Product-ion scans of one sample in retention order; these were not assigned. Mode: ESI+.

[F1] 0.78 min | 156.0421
mz_array = [156.042, 132.976, 132.959, 131.974, 130.063, 115.964, 114.966, 113.964, 108.958, 90.948, 74.097, 72.937];
intensity_array = [100, 10, 5, 59, 10, 12, 4, 94, 13, 36, 16, 76];

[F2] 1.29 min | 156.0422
mz_array = [156.042, 132.976, 131.974, 130.063, 115.964, 113.964, 108.958, 90.948, 74.097, 72.937];
intensity_array = [100, 8, 51, 9, 8, 75, 10, 32, 13, 53];

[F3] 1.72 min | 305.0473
mz_array = [300.042, 282.032, 243.981, 225.969, 218.001, 199.990, 181.980];
intensity_array = [73, 39, 11, 5, 10, 100, 48];

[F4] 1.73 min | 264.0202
mz_array = [243.980, 225.969, 218.000, 199.990, 181.979];
intensity_array = [8, 10, 10, 100, 46];

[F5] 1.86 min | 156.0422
mz_array = [156.042, 133.975, 131.974, 130.063, 115.964, 114.966, 113.964, 108.958, 90.948, 74.097, 72.937];
intensity_array = [86, 7, 65, 10, 14, 8, 100, 10, 32, 13, 65];

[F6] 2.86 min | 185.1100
mz_array = [162.008, 143.997, 134.012, 120.981, 116.871, 110.846, 102.970, 84.960];
intensity_array = [37, 9, 7, 22, 4, 4, 36, 100];

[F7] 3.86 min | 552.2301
mz_array = [552.228, 133.113, 89.104, 80.724, 77.397, 62.702, 61.192, 52.485];
intensity_array = [100, 7, 6, 6, 6, 5, 5, 6];

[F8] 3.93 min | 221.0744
mz_array = [221.075, 177.048, 175.027, 156.970, 125.068, 102.002, 90.977, 84.960];
intensity_array = [100, 11, 2, 2, 2, 2, 18, 3];

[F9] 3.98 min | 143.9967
mz_array = [122.019, 121.966, 120.981, 120.024, 102.970, 97.008, 88.023, 84.960, 79.018, 56.965];
intensity_array = [100, 8, 9, 11, 15, 10, 30, 45, 29, 5];

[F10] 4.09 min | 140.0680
mz_array = [116.973, 116.965, 115.054, 56.965];
intensity_array = [30, 33, 7, 100];

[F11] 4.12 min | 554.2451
mz_array = [554.246, 537.240, 536.235, 518.227, 501.215, 500.216, 163.977];
intensity_array = [100, 2, 16, 5, 1, 6, 1];

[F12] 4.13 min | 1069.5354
mz_array = [554.246, 536.233, 518.226, 501.217, 500.214];
intensity_array = [41, 15, 25, 10, 100];

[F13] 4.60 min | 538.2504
mz_array = [538.250, 520.239, 504.171, 502.232, 492.711, 413.264, 407.870, 359.761, 213.101, 211.131, 148.004, 68.946];
intensity_array = [100, 20, 6, 9, 5, 7, 6, 6, 5, 6, 36, 5];

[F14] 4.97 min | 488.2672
mz_array = [483.261, 466.256, 465.252, 447.241, 429.231, 411.220, 80.948];
intensity_array = [9, 11, 100, 45, 10, 14, 20];

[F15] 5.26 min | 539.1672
mz_array = [539.166, 456.089, 429.495, 324.357, 322.116, 321.108, 265.083, 164.903, 122.144];
intensity_array = [40, 7, 7, 6, 12, 33, 100, 7, 6];

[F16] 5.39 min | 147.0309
mz_array = [142.026, 124.015, 123.964, 122.019, 97.008, 64.928];
intensity_array = [17, 100, 53, 10, 6, 12];

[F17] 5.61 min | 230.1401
mz_array = [230.140, 224.938, 210.921, 200.254, 196.812, 192.910, 178.934, 148.087, 127.128, 124.087, 85.096, 84.960, 73.055];
intensity_array = [100, 8, 7, 4, 4, 9, 9, 23, 4, 5, 4, 23, 4];

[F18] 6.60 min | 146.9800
mz_array = [142.025, 124.015, 123.964, 122.019, 105.953, 64.928];
intensity_array = [13, 78, 100, 7, 7, 12];

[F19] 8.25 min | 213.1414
mz_array = [213.142, 172.956, 167.950, 149.940, 148.944, 145.043, 131.930, 129.048, 90.903, 88.076];
intensity_array = [19, 6, 10, 100, 8, 6, 27, 6, 7, 5];

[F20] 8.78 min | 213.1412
mz_array = [213.142, 197.111, 195.131, 172.956, 167.951, 149.940, 145.043, 131.930, 90.903, 88.076];
intensity_array = [40, 4, 7, 8, 9, 100, 10, 34, 10, 7];

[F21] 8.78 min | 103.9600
mz_array = [62.929, 58.066];
intensity_array = [100, 11];

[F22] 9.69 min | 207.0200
mz_array = [184.002, 165.991, 133.975, 116.972, 115.964];
intensity_array = [19, 7, 52, 5, 100];

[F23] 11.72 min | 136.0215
mz_array = [136.021, 109.076];
intensity_array = [100, 3];

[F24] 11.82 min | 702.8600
mz_array = [362.926, 226.951, 158.964, 90.977];
intensity_array = [14, 100, 49, 50];

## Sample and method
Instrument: Q Exactive
This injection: run type: standard; material: taurocholic acid; method: C18 reverse phase, positive ESI, Q Exactive
Title: ONR Primary Bile acids
